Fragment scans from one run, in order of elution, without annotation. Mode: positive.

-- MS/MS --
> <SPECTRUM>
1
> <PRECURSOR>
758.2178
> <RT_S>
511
147.065=2.2;207.031=1.6;221.083=3.4;281.049=18.8;341.017=11.2;355.070=4.8;415.038=4.9;429.086=8.9;
503.108=11.3;758.217=100.0

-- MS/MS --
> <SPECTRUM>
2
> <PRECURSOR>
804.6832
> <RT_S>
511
100.112=4.0;184.073=4.1;369.349=4.9;413.265=1.8;414.266=2.7;621.484=7.1;744.525=5.9;744.586=2.1;
745.479=11.8;804.676=100.0

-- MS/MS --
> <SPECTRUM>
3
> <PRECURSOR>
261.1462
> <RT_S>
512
98.978=100.0;99.979=39.1;139.999=32.1;141.009=16.9;159.000=28.8;159.034=35.2;159.997=14.4;160.031=7.2;
160.041=16.2;200.064=16.1

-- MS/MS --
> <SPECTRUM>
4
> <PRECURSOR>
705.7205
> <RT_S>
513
100.112=1.6;184.071=2.4;266.286=13.5;284.292=3.7;340.354=2.9;369.349=2.1;588.603=23.1;606.614=100.0;
647.619=1.4;705.719=21.4

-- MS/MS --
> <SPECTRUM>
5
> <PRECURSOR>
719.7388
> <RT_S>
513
88.113=29.4;184.072=5.7;339.296=8.6;369.350=12.1;370.354=7.6;614.614=18.3;618.622=23.0;632.635=55.8;
701.531=5.2;719.735=100.0

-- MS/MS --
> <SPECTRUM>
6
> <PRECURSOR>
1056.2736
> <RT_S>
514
266.996=1.1;281.051=4.2;341.019=3.2;355.071=13.2;371.101=16.9;429.087=7.9;445.119=10.3;503.116=1.9;
519.136=2.1;1056.271=100.0

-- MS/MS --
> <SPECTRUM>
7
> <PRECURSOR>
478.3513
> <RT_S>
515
88.075=23.3;88.112=100.0;478.347=17.9

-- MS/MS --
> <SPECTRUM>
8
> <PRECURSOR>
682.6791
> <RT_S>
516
59.063=15.9;264.267=4.1;265.269=6.5;619.617=25.9;624.635=5.1;637.627=15.8;647.575=4.3;664.649=7.4;
665.458=12.7;682.678=100.0

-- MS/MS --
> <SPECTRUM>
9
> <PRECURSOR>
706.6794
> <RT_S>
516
385.346=100.0;407.316=50.5;409.331=68.4;411.347=43.4;433.336=34.3;461.360=17.8;547.467=92.9;573.478=22.1;
689.568=43.0;706.683=96.5

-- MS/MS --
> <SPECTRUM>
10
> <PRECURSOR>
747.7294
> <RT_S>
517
184.073=4.3;262.254=12.8;264.271=3.3;369.352=4.2;370.356=4.8;612.599=6.0;630.614=100.0;648.627=29.4;
689.611=3.6;747.734=33.7

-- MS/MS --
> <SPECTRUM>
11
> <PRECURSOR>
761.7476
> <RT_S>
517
184.074=41.4;185.075=7.0;264.269=12.2;278.283=5.8;310.315=3.3;626.617=10.7;644.630=100.0;662.641=32.3;
744.545=9.5;761.745=20.2

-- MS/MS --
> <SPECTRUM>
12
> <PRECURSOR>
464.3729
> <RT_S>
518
74.098=100.0;162.940=7.6;381.225=23.4;447.108=50.6

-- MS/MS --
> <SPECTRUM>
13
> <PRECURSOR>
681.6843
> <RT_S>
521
250.251=12.5;264.268=16.0;369.348=11.8;370.353=10.7;371.360=7.7;496.259=7.3;608.397=15.3;618.615=100.0;
636.626=49.2;664.457=58.5

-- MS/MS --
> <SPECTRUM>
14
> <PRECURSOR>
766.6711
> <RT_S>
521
88.077=2.0;88.114=14.4;101.116=0.8;184.075=1.2;308.292=2.0;361.276=2.1;493.395=0.7;577.524=0.8;
625.532=0.9;766.661=100.0

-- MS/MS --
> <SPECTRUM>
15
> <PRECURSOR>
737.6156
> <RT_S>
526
59.064=5.4;88.114=5.5;579.528=8.1;602.614=4.0;620.630=52.8;632.627=11.8;638.642=100.0;650.638=10.7;
702.556=8.8;737.616=63.0

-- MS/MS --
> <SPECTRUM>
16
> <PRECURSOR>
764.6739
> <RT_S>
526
83.087=0.8;100.113=17.5;579.536=4.3;647.650=0.8;665.666=0.6;762.216=0.8;764.674=100.0

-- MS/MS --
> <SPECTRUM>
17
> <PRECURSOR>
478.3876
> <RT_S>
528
88.077=22.2;88.114=100.0;355.066=2.7;391.278=4.2;401.222=1.4;418.221=2.2;478.384=99.9

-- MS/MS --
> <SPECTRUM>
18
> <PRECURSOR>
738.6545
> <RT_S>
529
88.114=37.6;264.271=14.3;615.622=10.0;621.636=63.5;633.634=100.0;638.637=14.2;639.648=91.7;651.642=37.6;
656.660=12.9;738.655=88.6

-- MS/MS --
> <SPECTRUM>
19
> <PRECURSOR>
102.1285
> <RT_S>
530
57.074=0.7;58.069=21.7;60.048=50.4;60.084=14.5;61.070=0.5;72.083=4.3;74.099=15.9;84.087=0.6;
102.130=100.0

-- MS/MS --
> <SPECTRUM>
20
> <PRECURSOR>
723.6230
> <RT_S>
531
74.098=15.8;264.270=25.0;370.357=5.1;602.616=6.7;608.560=3.7;614.634=9.4;632.630=100.0;650.645=34.2;
706.499=15.3;723.617=14.9

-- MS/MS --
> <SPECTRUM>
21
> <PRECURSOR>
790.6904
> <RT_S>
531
83.088=1.2;100.113=14.1;184.072=2.5;605.546=3.7;754.612=0.7;773.569=0.8;788.172=0.6;790.686=100.0

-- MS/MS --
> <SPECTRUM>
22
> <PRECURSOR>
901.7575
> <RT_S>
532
576.518=3.8;604.457=2.6;619.510=3.1;814.619=3.8;842.596=2.3;866.705=7.3;884.677=3.0;884.700=4.7;
884.740=3.7;901.750=100.0

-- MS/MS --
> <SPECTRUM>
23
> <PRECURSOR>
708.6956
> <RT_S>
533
59.064=19.7;407.314=6.1;409.331=25.5;411.347=53.3;435.346=46.6;575.503=37.0;603.537=16.8;609.639=7.6;
632.631=6.4;708.692=100.0

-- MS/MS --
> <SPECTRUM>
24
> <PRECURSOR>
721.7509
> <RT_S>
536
88.113=29.7;266.285=3.5;369.351=10.3;370.356=9.8;580.538=10.7;604.603=3.1;616.638=7.9;634.648=55.1;
676.663=3.3;721.751=100.0

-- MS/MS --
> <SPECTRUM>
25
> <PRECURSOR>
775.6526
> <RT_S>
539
59.063=30.9;184.072=27.1;445.200=46.6;576.500=23.1;616.171=32.6;658.647=100.0;676.655=49.5;715.441=73.8;
715.464=99.1;715.567=24.1

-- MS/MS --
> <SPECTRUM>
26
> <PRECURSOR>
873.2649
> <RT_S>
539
59.065=10.9;184.073=12.3;593.491=8.3;786.560=6.4;786.599=19.1;855.732=26.5;873.266=100.0

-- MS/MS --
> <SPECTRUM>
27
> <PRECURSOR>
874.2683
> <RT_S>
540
59.063=12.3;184.074=10.2;600.504=4.1;786.587=20.0;787.580=2.4;787.651=2.4;814.078=4.8;874.271=100.0

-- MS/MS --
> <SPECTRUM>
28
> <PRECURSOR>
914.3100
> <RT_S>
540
100.115=3.6;261.222=2.6;597.470=13.3;597.505=4.0;599.488=8.7;599.526=3.2;601.502=8.0;861.727=6.7;
879.741=100.0;914.302=18.8

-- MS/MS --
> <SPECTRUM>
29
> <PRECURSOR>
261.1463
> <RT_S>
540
98.975=100.0;99.979=33.8;141.005=34.5;159.001=28.3;159.037=36.7;201.025=45.0;201.056=15.0;220.048=15.7;
226.089=15.9;242.973=18.6

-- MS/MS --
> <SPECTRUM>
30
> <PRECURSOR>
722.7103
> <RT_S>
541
59.063=13.1;423.345=14.0;425.363=32.2;449.362=15.4;463.379=10.6;477.395=13.4;547.470=13.3;575.506=18.1;
623.653=16.3;722.712=100.0

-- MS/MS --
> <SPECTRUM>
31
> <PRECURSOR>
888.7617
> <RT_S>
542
571.471=4.2;573.489=6.8;575.505=12.4;589.481=2.9;591.492=3.3;597.486=15.4;601.515=6.2;835.716=4.4;
853.728=100.0;888.759=54.2

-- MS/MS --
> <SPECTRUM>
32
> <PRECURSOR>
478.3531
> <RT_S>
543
88.077=14.5;88.113=100.0;391.287=3.1;460.187=4.2

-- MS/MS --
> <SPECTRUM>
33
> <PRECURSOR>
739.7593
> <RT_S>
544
88.113=20.8;100.114=17.3;284.294=8.6;575.507=9.7;597.486=11.7;634.645=28.0;648.657=9.2;652.657=91.5;
704.593=11.1;739.761=100.0

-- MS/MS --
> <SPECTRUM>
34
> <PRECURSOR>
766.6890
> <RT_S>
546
74.098=1.3;100.113=16.5;184.073=1.6;581.537=1.0;649.670=2.2;666.676=2.2;667.675=5.4;679.561=4.6;
748.703=1.4;766.687=100.0

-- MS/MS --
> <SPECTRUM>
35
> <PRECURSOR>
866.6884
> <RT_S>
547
567.501=3.1;574.509=5.8;577.519=12.4;593.502=4.2;771.303=2.0;806.583=3.2;808.566=4.5;831.733=10.4;
849.744=5.9;866.685=100.0

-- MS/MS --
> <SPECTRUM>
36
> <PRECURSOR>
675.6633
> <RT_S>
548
360.353=34.4;640.628=100.0;658.638=2.8;675.665=14.5

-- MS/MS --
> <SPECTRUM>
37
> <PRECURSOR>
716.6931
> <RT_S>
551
59.063=22.4;184.073=0.6;460.349=0.6;578.537=0.5;609.242=0.7;716.689=100.0

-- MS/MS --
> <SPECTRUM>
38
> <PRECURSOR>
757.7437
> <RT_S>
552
55.057=1.7;83.087=3.9;100.113=62.8;337.242=2.3;338.248=1.6;697.582=5.8;755.337=0.8;757.740=100.0

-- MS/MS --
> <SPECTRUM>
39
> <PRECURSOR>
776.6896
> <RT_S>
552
88.115=3.1;360.358=4.9;477.352=11.2;503.363=12.4;503.383=4.9;549.477=5.6;577.517=100.0;640.621=13.9;
680.628=7.7;716.533=3.7

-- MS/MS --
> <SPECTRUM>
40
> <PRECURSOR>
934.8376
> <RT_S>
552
493.382=27.6;495.399=24.5;533.420=26.6;605.549=100.0;615.497=67.0;617.511=44.9;635.523=66.7;881.759=32.1;
899.771=90.5;917.772=34.9

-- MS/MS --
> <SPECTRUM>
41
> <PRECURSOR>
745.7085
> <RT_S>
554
88.078=15.7;88.114=14.6;184.074=1.9;604.529=2.1;679.616=0.6;687.559=1.1;745.705=100.0

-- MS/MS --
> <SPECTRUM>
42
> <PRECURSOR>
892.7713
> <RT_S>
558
575.500=26.2;577.515=33.4;578.519=9.0;579.523=9.1;593.510=7.9;601.513=23.8;603.531=8.9;619.526=11.8;
857.749=100.0;875.766=17.4

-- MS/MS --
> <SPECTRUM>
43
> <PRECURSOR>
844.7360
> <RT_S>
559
74.098=0.7;83.087=0.8;100.113=10.4;184.075=0.6;786.603=1.0;827.670=0.9;827.706=0.5;844.733=100.0

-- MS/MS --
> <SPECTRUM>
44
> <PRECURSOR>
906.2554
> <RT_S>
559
221.083=3.5;281.051=3.2;295.102=1.5;341.017=5.6;355.068=12.2;415.038=1.4;429.087=17.5;503.107=1.8;
870.754=1.3;906.252=100.0

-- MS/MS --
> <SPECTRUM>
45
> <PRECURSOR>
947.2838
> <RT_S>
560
59.063=5.0;100.112=7.0;601.497=3.4;605.531=1.5;883.757=5.9;911.795=2.2;947.275=100.0

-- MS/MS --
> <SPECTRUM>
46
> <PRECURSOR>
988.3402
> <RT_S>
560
88.072=10.5;88.081=40.8;88.109=10.5;88.115=78.7;100.112=100.0;907.549=33.7

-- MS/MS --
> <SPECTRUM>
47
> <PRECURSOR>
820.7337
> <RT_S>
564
83.087=0.9;88.114=0.8;100.113=16.2;542.429=0.9;563.498=0.8;620.474=1.3;743.615=1.5;785.663=1.3;
803.677=1.0;820.730=100.0

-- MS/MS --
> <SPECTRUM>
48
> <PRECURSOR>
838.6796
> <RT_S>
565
493.423=7.3;517.420=2.9;551.502=5.3;565.481=14.4;599.501=11.6;761.503=6.3;773.538=3.9;791.550=3.5;
821.664=5.4;838.687=100.0

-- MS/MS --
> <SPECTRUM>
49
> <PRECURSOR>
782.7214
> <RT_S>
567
88.078=14.8;88.113=42.8;184.074=100.0;509.420=6.0;523.467=9.7;551.500=61.5;577.510=5.5;599.497=7.5;
723.488=13.6;747.614=6.7

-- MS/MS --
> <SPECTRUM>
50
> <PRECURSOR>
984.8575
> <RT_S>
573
88.114=2.9;100.111=1.8;282.060=1.5;431.076=2.3;899.764=6.4;922.743=2.5;926.750=1.7;926.792=2.0;
967.727=3.3;984.844=100.0

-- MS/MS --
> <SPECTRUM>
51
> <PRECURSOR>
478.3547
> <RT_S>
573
88.079=11.7;88.114=100.0;167.995=1.9;478.353=5.5

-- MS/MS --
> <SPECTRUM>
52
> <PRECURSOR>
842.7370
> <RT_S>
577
521.453=13.7;523.464=20.1;543.443=17.3;545.452=100.0;547.468=20.6;573.489=14.3;575.496=19.5;599.500=57.6;
601.517=41.4;825.691=70.7

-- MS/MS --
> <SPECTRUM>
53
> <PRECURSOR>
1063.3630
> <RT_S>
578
100.115=12.6;101.112=0.5;1063.352=100.0

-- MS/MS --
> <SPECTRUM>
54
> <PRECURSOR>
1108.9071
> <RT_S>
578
265.256=2.4;369.353=24.3;377.277=1.8;405.264=3.9;423.268=3.8;679.527=2.4;705.528=40.1;1025.550=3.6;
1025.580=2.1;1108.904=100.0

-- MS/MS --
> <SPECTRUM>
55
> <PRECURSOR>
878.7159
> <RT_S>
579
184.073=8.1;533.459=5.8;563.505=19.1;579.496=15.9;591.507=8.9;605.515=15.7;619.527=12.1;796.649=12.3;
861.747=12.7;878.711=100.0

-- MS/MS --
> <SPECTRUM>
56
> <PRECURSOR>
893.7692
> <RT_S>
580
578.521=54.3;593.510=31.1;594.516=58.8;596.475=42.8;597.487=39.0;598.491=79.3;600.504=34.6;619.527=51.6;
620.532=100.0;876.717=88.0

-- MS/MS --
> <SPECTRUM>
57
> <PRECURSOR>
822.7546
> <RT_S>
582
83.087=1.7;100.113=24.3;544.437=0.8;822.745=100.0

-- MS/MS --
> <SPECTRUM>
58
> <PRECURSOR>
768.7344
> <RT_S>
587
467.406=34.7;468.411=82.4;469.416=74.3;493.423=31.8;494.428=67.8;495.431=100.0;523.463=33.7;551.493=35.3;
578.521=43.7;579.524=77.3

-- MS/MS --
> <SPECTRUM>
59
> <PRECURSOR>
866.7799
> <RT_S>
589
545.454=18.3;549.482=19.2;551.499=100.0;565.493=20.6;575.503=67.2;577.516=65.8;593.511=83.6;599.500=27.1;
605.550=35.9;849.730=35.2

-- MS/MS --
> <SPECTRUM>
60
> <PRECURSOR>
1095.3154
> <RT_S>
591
59.062=1.9;184.071=2.3;1029.841=2.7;1095.318=100.0

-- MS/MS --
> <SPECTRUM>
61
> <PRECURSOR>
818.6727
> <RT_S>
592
519.439=68.0;521.454=100.0;523.471=9.9;545.455=61.8;547.471=52.1;549.487=7.8;573.486=52.3;575.502=49.1;
601.517=68.5;801.695=25.3

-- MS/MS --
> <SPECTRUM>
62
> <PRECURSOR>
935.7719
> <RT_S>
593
59.064=4.7;606.523=2.1;850.695=46.3;853.688=1.1;876.631=1.1;891.691=2.4;899.685=2.3;899.758=1.7;
900.772=2.5;935.769=100.0

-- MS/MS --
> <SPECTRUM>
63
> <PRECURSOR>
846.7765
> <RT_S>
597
547.465=52.3;548.474=51.1;549.482=88.4;550.490=95.8;551.493=100.0;572.475=48.4;573.480=72.4;575.494=59.0;
601.509=61.7;829.717=84.6

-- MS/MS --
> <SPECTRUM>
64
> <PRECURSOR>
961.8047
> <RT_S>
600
59.062=3.3;876.709=37.7;901.699=10.9;901.736=8.1;903.698=3.8;903.725=12.8;925.752=4.9;926.751=6.8;
944.799=2.1;961.812=100.0

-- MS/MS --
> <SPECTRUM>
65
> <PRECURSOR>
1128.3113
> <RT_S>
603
221.086=3.2;281.051=4.2;295.108=1.3;341.019=2.7;355.070=12.0;429.087=10.8;503.107=3.3;577.118=1.3;
1111.286=3.7;1128.313=100.0

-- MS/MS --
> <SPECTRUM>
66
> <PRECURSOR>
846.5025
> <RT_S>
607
263.237=4.2;547.470=62.9;549.485=100.0;551.503=4.7;573.486=76.6;575.501=70.1;577.517=5.7;601.517=63.0;
603.533=5.2;829.726=20.6

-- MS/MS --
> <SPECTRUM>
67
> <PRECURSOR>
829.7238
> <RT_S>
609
184.072=2.6;261.221=3.9;499.448=4.4;523.470=3.6;551.504=13.0;573.486=21.1;575.491=4.3;601.519=5.0;
811.716=10.5;829.723=100.0

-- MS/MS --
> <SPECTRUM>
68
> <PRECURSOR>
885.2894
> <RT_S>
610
563.502=100.0;564.505=30.8;580.830=32.4;581.836=25.0;611.501=21.9;866.829=59.9;867.830=32.3;868.747=32.5;
877.719=30.3;885.290=76.5

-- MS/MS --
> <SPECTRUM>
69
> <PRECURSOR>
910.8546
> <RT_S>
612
563.504=19.8;589.518=100.0;601.521=13.3;611.504=27.3;613.520=15.0;623.503=12.3;625.516=22.7;651.533=12.0;
892.844=26.2;893.755=44.9

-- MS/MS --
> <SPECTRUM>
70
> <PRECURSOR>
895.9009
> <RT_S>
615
88.078=26.1;88.114=100.0;89.117=29.8;116.144=59.2;117.146=8.1;576.495=7.3;578.514=20.5;579.521=7.3;
580.516=8.6;827.713=10.6

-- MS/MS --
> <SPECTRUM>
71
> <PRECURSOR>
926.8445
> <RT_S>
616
576.506=23.3;577.509=22.3;602.521=35.5;603.525=35.3;626.520=39.5;627.524=56.6;628.536=38.6;629.540=43.5;
653.539=23.7;909.779=100.0

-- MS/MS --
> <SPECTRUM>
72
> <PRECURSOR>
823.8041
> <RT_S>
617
522.459=11.5;523.469=57.7;524.472=78.9;549.485=65.7;550.488=100.0;551.500=16.2;552.505=32.6;577.517=40.9;
578.519=77.0;606.551=8.6

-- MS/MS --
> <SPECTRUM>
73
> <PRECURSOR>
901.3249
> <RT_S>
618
577.515=35.6;578.517=90.6;579.522=100.0;580.527=18.5;600.503=22.0;601.509=49.4;602.517=14.8;626.522=26.7;
627.525=30.8;883.763=28.2

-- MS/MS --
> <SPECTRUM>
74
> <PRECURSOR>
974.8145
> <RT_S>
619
116.144=3.4;603.533=4.5;617.508=4.9;627.521=2.9;629.543=3.3;653.548=11.7;661.610=3.2;675.591=14.2;
957.780=4.5;974.811=100.0

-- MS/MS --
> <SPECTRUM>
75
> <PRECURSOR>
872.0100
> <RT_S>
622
572.581=25.4;574.491=100.0;575.509=54.3;576.500=42.4;578.521=42.5;598.466=20.8;598.486=34.6;600.512=41.6;
601.521=26.0;784.594=23.8

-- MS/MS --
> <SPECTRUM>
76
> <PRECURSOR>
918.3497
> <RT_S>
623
612.884=15.8;613.889=100.0;614.895=15.9;918.348=84.7

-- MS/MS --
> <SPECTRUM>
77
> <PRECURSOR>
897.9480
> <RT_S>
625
575.512=58.1;576.503=100.0;578.534=58.2;599.505=41.5;600.510=61.0;602.525=38.6;616.618=66.1;624.515=57.5;
810.575=44.8;880.740=43.1

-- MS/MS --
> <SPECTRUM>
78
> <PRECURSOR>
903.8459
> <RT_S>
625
600.505=16.6;601.510=42.3;602.516=66.0;603.524=89.2;604.530=100.0;605.539=79.4;606.543=65.5;629.539=12.3;
630.543=11.9;886.781=58.4

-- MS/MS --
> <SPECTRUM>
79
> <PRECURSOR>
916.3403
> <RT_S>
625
602.519=1.4;603.527=1.0;605.540=0.9;609.865=0.8;610.867=4.6;611.875=50.7;612.883=47.0;613.889=17.8;
614.902=1.2;916.334=100.0

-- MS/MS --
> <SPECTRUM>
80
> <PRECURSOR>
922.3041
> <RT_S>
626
102.128=3.1;577.514=5.9;601.518=1.4;615.893=3.9;616.903=7.0;617.904=2.1;623.499=1.0;903.860=1.5;
919.833=2.7;922.298=100.0

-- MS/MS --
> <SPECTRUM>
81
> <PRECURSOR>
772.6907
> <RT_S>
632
100.113=28.1;100.139=1.6;184.072=5.3;184.088=1.7;343.193=1.5;772.690=100.0

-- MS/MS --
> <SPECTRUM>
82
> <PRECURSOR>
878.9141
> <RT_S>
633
576.505=25.8;577.513=61.4;578.519=96.1;579.522=100.0;580.535=21.1;581.538=22.4;603.533=30.3;604.535=78.8;
605.538=88.9;861.779=11.7

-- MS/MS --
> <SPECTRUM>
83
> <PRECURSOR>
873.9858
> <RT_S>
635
369.352=16.6;574.496=19.1;575.505=28.8;576.504=100.0;578.518=32.8;599.505=23.0;600.517=35.9;602.512=20.1;
838.735=26.3;856.740=49.9

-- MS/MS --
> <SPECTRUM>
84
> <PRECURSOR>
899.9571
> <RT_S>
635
575.503=49.3;577.514=95.4;578.510=29.9;579.529=49.3;600.500=100.0;601.504=31.0;601.537=29.5;602.520=75.9;
603.532=86.7;882.757=59.0

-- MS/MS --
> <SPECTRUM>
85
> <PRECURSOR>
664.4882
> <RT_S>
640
147.118=1.7;161.132=1.8;367.334=8.2;369.351=100.0;496.245=12.7;496.263=7.1;629.521=19.6;629.555=1.8;
647.413=5.4;647.549=1.8

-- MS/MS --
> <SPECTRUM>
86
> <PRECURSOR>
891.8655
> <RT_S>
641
578.522=20.5;589.519=19.8;590.522=38.6;591.534=57.8;592.537=100.0;594.552=27.2;603.534=37.7;604.538=71.5;
606.552=15.0;618.553=26.8

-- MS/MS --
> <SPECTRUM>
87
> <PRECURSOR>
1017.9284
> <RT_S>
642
369.353=38.9;579.518=6.1;605.552=3.8;629.543=5.1;649.580=3.2;859.774=8.9;957.718=10.3;957.752=8.2;
959.793=5.1;1017.927=100.0

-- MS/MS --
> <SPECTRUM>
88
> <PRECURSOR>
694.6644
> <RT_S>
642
135.118=1.5;147.118=2.3;161.132=2.6;162.135=1.5;244.215=1.8;259.240=1.5;369.352=42.6;370.355=100.0;
371.359=65.5;579.534=13.4

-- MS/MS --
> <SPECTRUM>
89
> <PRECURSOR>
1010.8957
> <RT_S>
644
100.113=5.2;605.543=5.5;606.547=2.1;640.492=4.9;642.519=2.6;667.511=2.6;909.741=2.4;909.779=10.4;
950.697=2.4;1010.900=100.0

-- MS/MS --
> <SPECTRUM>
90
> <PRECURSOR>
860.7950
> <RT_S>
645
551.512=36.8;561.522=37.5;561.532=26.5;563.533=78.5;575.495=25.7;577.516=20.3;579.538=41.2;587.532=100.0;
601.518=21.7;843.769=30.8

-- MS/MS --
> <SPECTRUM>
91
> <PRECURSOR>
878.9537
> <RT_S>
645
239.237=3.2;265.253=5.1;267.268=3.2;551.502=2.8;577.515=100.0;579.530=93.0;605.546=99.5;607.556=3.4;
861.788=6.8;876.007=4.1

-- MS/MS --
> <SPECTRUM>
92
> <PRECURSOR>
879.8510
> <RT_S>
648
265.253=1.7;577.517=54.3;578.520=95.1;579.532=51.6;580.535=88.8;605.548=51.1;606.551=100.0;608.564=3.3;
862.787=4.1;877.003=1.7

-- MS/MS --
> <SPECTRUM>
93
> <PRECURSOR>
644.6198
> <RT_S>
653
148.119=2.4;161.134=3.4;162.139=3.4;175.146=2.8;243.211=2.6;259.240=2.8;369.350=38.1;370.355=100.0;
371.358=87.6;644.623=26.2

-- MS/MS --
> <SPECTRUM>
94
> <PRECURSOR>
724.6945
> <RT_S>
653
74.099=10.1;83.094=4.0;100.113=69.8;361.276=14.0;724.694=100.0

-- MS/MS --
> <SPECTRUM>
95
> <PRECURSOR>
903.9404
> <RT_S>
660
265.254=1.6;601.515=10.3;602.522=22.3;603.529=59.0;604.534=100.0;605.551=12.6;606.553=18.0;630.555=4.5;
868.786=1.7;886.793=12.1

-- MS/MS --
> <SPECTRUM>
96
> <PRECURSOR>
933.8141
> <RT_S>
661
575.501=30.7;576.504=45.6;603.531=50.7;604.536=79.5;632.566=44.2;633.579=55.4;634.581=100.0;635.595=34.0;
636.597=64.1;660.597=52.5

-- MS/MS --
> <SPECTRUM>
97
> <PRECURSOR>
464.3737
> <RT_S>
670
74.099=63.6;223.067=8.6;343.013=10.6;381.191=14.0;381.240=14.0;429.079=11.9;431.066=11.9;431.101=11.9;
447.125=31.3;464.367=100.0

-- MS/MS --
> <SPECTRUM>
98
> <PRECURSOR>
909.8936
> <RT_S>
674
524.473=8.6;551.501=25.3;552.505=40.2;579.533=13.1;580.535=25.7;607.562=53.7;608.568=98.1;635.594=41.8;
636.598=100.0;664.628=14.4

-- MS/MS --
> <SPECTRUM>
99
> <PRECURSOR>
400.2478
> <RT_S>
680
74.098=7.2;88.076=19.0;88.114=100.0;128.953=4.9;279.929=19.2;338.965=3.2;339.991=4.8;381.944=6.7;
383.285=6.7;400.247=54.8

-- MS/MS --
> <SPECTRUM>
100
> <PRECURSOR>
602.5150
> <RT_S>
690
88.075=1.3;88.081=4.0;88.113=63.6;212.176=2.1;417.261=5.8;525.218=2.5;585.302=3.5;602.512=100.0

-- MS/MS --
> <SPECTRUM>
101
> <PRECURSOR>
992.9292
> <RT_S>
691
605.539=6.3;606.542=7.8;689.638=5.4;690.642=5.7;691.640=10.5;692.650=9.0;693.654=9.3;694.669=4.3;
695.666=2.9;992.936=100.0

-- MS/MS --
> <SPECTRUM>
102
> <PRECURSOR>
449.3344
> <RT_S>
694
59.064=54.4;84.081=3.8;88.111=5.4;301.000=9.1;364.103=4.0;366.177=7.0;366.205=12.0;371.966=4.0;
414.286=4.3;449.337=100.0

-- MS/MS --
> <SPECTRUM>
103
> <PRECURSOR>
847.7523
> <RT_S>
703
547.472=7.3;548.474=10.2;549.484=9.2;550.488=20.7;574.492=15.7;576.499=12.6;602.517=9.9;760.583=32.4;
830.724=8.1;847.754=100.0

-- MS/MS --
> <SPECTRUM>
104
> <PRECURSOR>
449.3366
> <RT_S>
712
59.063=47.1;187.063=4.1;344.953=6.5;350.334=3.7;362.195=5.1;366.185=5.1;366.206=6.4;371.968=4.5;
407.185=6.7;449.341=100.0

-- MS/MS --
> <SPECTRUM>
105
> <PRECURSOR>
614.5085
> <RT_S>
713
100.113=23.6;267.000=2.9;281.013=8.5;295.029=4.2;309.043=2.6;563.345=9.4;579.373=13.4;597.383=5.2;
597.451=3.7;614.517=100.0

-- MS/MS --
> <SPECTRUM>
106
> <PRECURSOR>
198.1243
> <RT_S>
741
62.930=7.2;85.044=5.6;98.977=22.6;114.029=50.0;114.037=16.1;121.967=20.0;139.085=14.3;156.077=83.1;
180.976=16.3;198.122=100.0

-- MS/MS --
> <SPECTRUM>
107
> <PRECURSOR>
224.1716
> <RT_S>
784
80.948=10.8;119.980=19.1;122.942=42.6;123.056=16.7;123.964=16.1;150.025=20.6;163.968=100.0;165.006=12.4;
182.129=28.4;182.976=17.9

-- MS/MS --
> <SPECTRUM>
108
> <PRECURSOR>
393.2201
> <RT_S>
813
149.022=100.0;150.027=88.9;151.029=41.0;271.937=19.3;272.939=30.0;297.915=69.7;315.927=62.4;332.952=53.4;
333.023=52.3;348.999=35.0

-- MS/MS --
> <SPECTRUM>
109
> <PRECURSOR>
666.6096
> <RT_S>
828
135.118=1.1;147.117=2.2;161.132=2.1;175.147=1.0;215.178=1.1;243.210=1.9;259.240=1.2;369.352=100.0;
631.535=6.5;666.615=37.7

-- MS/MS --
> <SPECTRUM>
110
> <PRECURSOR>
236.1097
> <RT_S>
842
74.933=4.1;98.976=30.0;115.962=6.8;124.085=5.3;134.989=7.4;158.012=78.8;159.066=100.0;175.991=14.7;
194.093=9.9;194.126=4.4

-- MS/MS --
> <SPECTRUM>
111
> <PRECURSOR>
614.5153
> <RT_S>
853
100.113=22.5;266.997=2.6;281.017=8.1;295.032=2.1;309.046=1.7;563.346=8.9;579.373=11.4;597.382=3.4;
597.458=2.7;614.514=100.0

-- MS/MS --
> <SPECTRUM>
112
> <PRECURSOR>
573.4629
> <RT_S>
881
59.064=17.1;183.188=1.8;513.187=6.7;573.467=100.0

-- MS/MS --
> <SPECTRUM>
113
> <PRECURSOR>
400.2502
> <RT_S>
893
74.098=12.3;88.076=13.9;88.114=100.0;100.113=2.2;257.968=2.0;271.160=2.5;279.931=3.6;339.967=9.4;
383.238=2.4;400.249=57.9

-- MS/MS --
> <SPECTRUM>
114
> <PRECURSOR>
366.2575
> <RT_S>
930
88.114=47.0;201.047=10.1;223.109=3.5;263.020=2.0;279.094=100.0;282.186=2.1;283.167=2.3;324.196=2.0;
331.252=2.6;366.262=14.6

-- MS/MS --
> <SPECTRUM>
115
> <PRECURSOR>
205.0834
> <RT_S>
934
104.958=10.0;122.940=30.4;127.956=91.0;128.957=53.5;146.909=13.1;163.969=86.6;169.967=95.8;170.966=100.0;
186.991=63.0;187.994=75.3

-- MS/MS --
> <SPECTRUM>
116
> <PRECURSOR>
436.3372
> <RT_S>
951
88.114=8.1;149.024=42.1;263.053=31.8;271.975=19.7;348.030=25.0;353.200=17.1;375.970=7.4;376.031=13.0;
391.282=58.7;436.343=100.0

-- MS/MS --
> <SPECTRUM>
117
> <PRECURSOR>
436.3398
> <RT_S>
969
88.114=7.0;127.084=5.3;149.023=56.2;213.937=5.5;263.052=22.1;271.975=24.0;279.165=11.0;348.032=14.9;
391.284=77.1;436.341=100.0

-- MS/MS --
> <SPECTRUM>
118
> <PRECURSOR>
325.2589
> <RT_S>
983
88.114=100.0;222.974=10.3;223.106=19.2;224.111=11.0;238.155=13.5;242.188=13.6;262.978=7.4;264.989=29.9;
265.018=7.5;325.257=53.8

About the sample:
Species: Homo sapiens
Study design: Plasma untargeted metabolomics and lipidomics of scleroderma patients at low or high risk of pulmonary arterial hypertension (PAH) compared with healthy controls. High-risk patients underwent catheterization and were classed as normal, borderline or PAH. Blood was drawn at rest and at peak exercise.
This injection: clinical group: healthy control; treatment: rest; method: reversed-phase LC-MS, positive mode, QTOF; material: plasma
Data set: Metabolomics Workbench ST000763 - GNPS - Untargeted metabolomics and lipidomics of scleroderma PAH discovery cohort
